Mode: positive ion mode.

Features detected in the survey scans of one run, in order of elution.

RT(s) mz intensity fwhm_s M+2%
798 154.970 2.4e1 8 -
798 195.995 9.8e0 8 -
799 482.399 1.4e1 3 -
799 140.958 1.2e1 4 -
800 165.984 2.9e1 4 -
800 113.964 4.3e1 31 -
800 130.966 1.3e1 5 -
801 145.957 3.1e1 12 -
801 537.193 1.1e1 4 -
801 114.018 1.0e1 5 -
801 223.985 3.0e1 3 -
801 284.917 2.0e1 7 -
801 505.252 1.5e1 7 -
802 101.007 1.0e1 5 -
804 337.267 2.4e1 5 -
805 539.188 2.8e1 5 -
805 466.272 1.3e1 5 -
805 526.435 1.2e1 4 -
805 124.961 9.1e0 6 -
806 241.884 3.8e1 12 -
807 465.263 4.3e1 7 -
807 100.012 2.0e1 3 -
807 101.073 1.8e1 9 -
808 182.966 4.9e1 3 -
808 128.953 1.9e1 8 -
808 578.183 1.0e1 6 -
808 443.327 1.8e1 6 -
809 245.881 2.4e1 5 -
809 178.992 1.3e1 5 -
809 254.907 1.0e1 4 -
809 110.516 1.0e1 4 -
810 539.198 2.8e1 4 -
810 578.194 1.4e1 5 -
810 101.006 1.2e1 8 -
811 223.986 3.0e1 8 -
811 483.264 2.0e1 12 -
811 270.096 1.2e1 3 -
811 313.908 1.5e1 4 -
811 536.193 1.1e1 5 -
811 153.957 1.0e1 10 -
812 182.961 5.2e1 5 -
812 337.273 2.3e1 12 -
812 505.253 2.1e1 3 -
812 487.343 1.9e1 3 -
813 113.013 4.1e1 18 -
813 102.094 1.0e1 3 -
814 140.952 1.8e1 4 -
814 424.376 1.0e1 5 -
814 286.903 1.0e1 3 -
814 102.089 1.1e1 9 -
815 158.962 2.5e1 8 -
816 186.975 4.3e1 9 -
816 243.886 5.3e1 12 -
816 399.299 1.5e1 5 -
816 125.964 1.0e1 13 -
817 144.978 1.4e1 16 -
817 149.989 1.0e1 4 -
817 140.997 3.7e1 3 -
817 540.196 1.3e1 6 -
818 505.253 2.4e1 5 -
818 541.189 1.9e1 6 -
818 482.408 1.4e1 6 -
819 834.618 1.0e1 5 -
819 186.978 3.9e1 7 -
819 145.956 2.3e1 9 -
819 839.556 1.0e1 9 -
820 114.015 1.5e1 25 -
820 110.516 1.0e1 3 -
821 140.955 1.8e1 10 -
821 143.962 5.0e1 5 -
821 245.879 2.3e1 5 -
821 117.958 1.6e1 9 -
822 101.506 1.5e1 30 -
822 284.906 2.5e1 10 -
822 448.252 1.5e1 4 -
822 536.182 1.1e1 5 -
823 465.261 5.2e1 14 -
823 140.994 4.8e1 32 -
823 304.970 1.3e1 5 -
824 182.961 5.4e1 7 -
824 447.248 4.3e1 21 -
824 115.964 4.1e1 48 -
824 110.020 3.5e1 3 -
824 270.095 2.4e1 8 -
824 399.311 1.0e1 6 -
824 408.378 9.1e0 2 -
825 443.326 1.4e1 8 -
825 153.957 1.0e1 6 -
826 165.987 3.2e1 31 -
826 483.265 3.2e1 4 -
826 154.965 2.2e1 3 -
826 790.583 1.5e1 14 -
826 422.378 1.4e1 5 -
826 244.886 1.2e1 4 -
827 541.182 2.0e1 8 -
827 101.072 1.9e1 9 -
827 271.094 1.3e1 6 -
827 124.960 9.1e0 3 -
827 578.181 1.1e1 3 -
827 468.393 1.0e1 5 -
